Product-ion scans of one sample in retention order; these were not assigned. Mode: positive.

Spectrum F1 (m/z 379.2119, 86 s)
59.0606 : 30, 119.0666 : 28, 149.0226 : 217, 154.9305 : 32, 172.9480 : 170, 186.9298 : 71, 198.9578 : 37, 214.9515 : 999, 232.9626 : 247, 256.9636 : 492, 256.9742 : 125, 256.9921 : 62, 258.9478 : 307, 258.9641 : 177, 258.9804 : 42, 274.9728 : 75, 275.0041 : 64, 275.0170 : 21, 276.9661 : 54, 319.0044 : 69, 337.0160 : 71

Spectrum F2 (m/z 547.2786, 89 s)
59.0624 : 158, 89.0601 : 19, 119.0846 : 25, 133.0861 : 26, 148.0869 : 6, 165.0849 : 5, 232.9622 : 9, 247.2095 : 7, 248.2088 : 19, 250.9003 : 18, 291.2239 : 12, 291.2392 : 11, 292.2328 : 37, 320.8661 : 19, 323.0098 : 6, 335.2563 : 6, 336.2546 : 6, 336.9136 : 8, 364.8678 : 16, 372.9337 : 8, 380.9239 : 18, 404.2363 : 27, 424.9832 : 9, 426.8824 : 9, 445.9743 : 13, 468.8780 : 13, 487.1478 : 7, 487.3036 : 7, 529.3740 : 14, 530.2771 : 12, 530.3663 : 107, 530.3884 : 67, 547.2789 : 999

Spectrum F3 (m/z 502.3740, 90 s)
89.0601 : 26, 121.0653 : 46, 133.0860 : 54, 165.0912 : 41, 177.1121 : 34, 191.1036 : 26, 209.1166 : 26, 247.2076 : 63, 253.1380 : 19, 271.1579 : 15, 291.2343 : 133, 335.2621 : 22, 359.2076 : 249, 376.9604 : 15, 485.3441 : 684, 502.3737 : 999

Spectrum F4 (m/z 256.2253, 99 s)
59.0523 : 77, 59.0632 : 31, 67.0544 : 33, 74.0630 : 21, 77.0408 : 39, 88.0412 : 34, 89.0591 : 44, 95.0873 : 47, 97.9915 : 40, 102.0872 : 31, 105.0348 : 407, 113.9491 : 49, 117.0921 : 57, 133.0845 : 140, 133.1027 : 35, 136.9378 : 21, 154.9796 : 48, 163.0751 : 999, 163.7992 : 23, 221.1191 : 48, 239.1288 : 377, 239.1512 : 321, 239.2044 : 65, 239.2233 : 28, 256.2281 : 812

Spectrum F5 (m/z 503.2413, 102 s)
88.1079 : 15, 105.0708 : 208, 117.0706 : 6, 119.0841 : 263, 119.1043 : 17, 130.9303 : 6, 133.0663 : 72, 185.0942 : 7, 188.8876 : 15, 197.8255 : 7, 206.8961 : 27, 216.9418 : 14, 221.1311 : 48, 229.0822 : 24, 249.1082 : 17, 250.8723 : 8, 276.8701 : 9, 276.9265 : 9, 292.2527 : 36, 293.0953 : 37, 336.8590 : 49, 354.9142 : 43, 354.9541 : 40, 372.8872 : 41, 380.9430 : 104, 383.1590 : 125, 383.1886 : 63, 383.2494 : 52, 397.1610 : 42, 397.1849 : 64, 398.8800 : 11, 414.9179 : 43, 442.9687 : 67, 503.2415 : 999

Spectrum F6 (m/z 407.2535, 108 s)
57.0742 : 38, 71.0884 : 57, 95.0869 : 33, 149.0194 : 20, 149.0269 : 68, 149.0417 : 102, 152.9247 : 41, 155.0091 : 202, 167.0320 : 22, 167.0521 : 22, 208.0346 : 81, 214.9483 : 172, 222.8791 : 125, 223.0650 : 54, 224.0612 : 142, 225.0450 : 193, 242.9436 : 78, 253.2499 : 80, 256.9615 : 54, 258.9664 : 135, 282.0509 : 85, 285.0187 : 57, 286.9401 : 57, 286.9640 : 114, 286.9843 : 85, 298.0813 : 270, 309.2067 : 30, 346.9745 : 156, 347.2980 : 63, 390.1103 : 166, 390.1187 : 66, 407.2596 : 999

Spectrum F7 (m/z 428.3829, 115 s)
59.0630 : 485, 88.1131 : 136, 102.1265 : 59, 149.0208 : 17, 271.1576 : 93, 324.1563 : 13, 327.0837 : 19, 383.3294 : 90, 393.3368 : 28, 411.2564 : 22, 411.3107 : 86, 411.3337 : 22, 428.3842 : 999

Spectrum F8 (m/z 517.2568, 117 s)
104.1074 : 97, 119.0871 : 181, 133.0641 : 27, 161.0169 : 47, 184.0721 : 37, 327.2883 : 54, 328.2928 : 80, 328.3079 : 31, 334.2951 : 55, 397.1555 : 22, 397.1732 : 22, 414.2556 : 31, 414.2751 : 67, 457.2901 : 218, 458.2938 : 999, 510.3627 : 22, 517.2616 : 330

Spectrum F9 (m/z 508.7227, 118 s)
88.1107 : 99, 184.0733 : 999, 435.2307 : 878

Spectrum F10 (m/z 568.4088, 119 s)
104.1075 : 32, 184.0729 : 121, 492.3455 : 66, 510.3544 : 999, 568.4057 : 114

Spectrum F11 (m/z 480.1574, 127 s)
73.0493 : 28, 149.0441 : 104, 167.0560 : 57, 191.0027 : 28, 207.0314 : 322, 209.0116 : 51, 223.0629 : 868, 225.0432 : 197, 241.0731 : 29, 248.9892 : 24, 265.0206 : 71, 266.9998 : 108, 268.9796 : 25, 281.0505 : 999, 285.0083 : 33, 297.0823 : 602, 299.0619 : 235, 341.0143 : 59, 355.0697 : 338, 371.1017 : 451, 429.0916 : 59, 445.1209 : 169, 463.1299 : 452, 480.1559 : 134

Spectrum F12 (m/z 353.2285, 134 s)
232.9204 : 28, 293.1281 : 6, 293.1764 : 6, 313.2090 : 24, 318.2862 : 30, 336.2533 : 31, 336.2932 : 131, 336.3253 : 28, 353.2299 : 999

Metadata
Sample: material: lipid standards; run type: standard; method: reversed phase LC-QTOF
Data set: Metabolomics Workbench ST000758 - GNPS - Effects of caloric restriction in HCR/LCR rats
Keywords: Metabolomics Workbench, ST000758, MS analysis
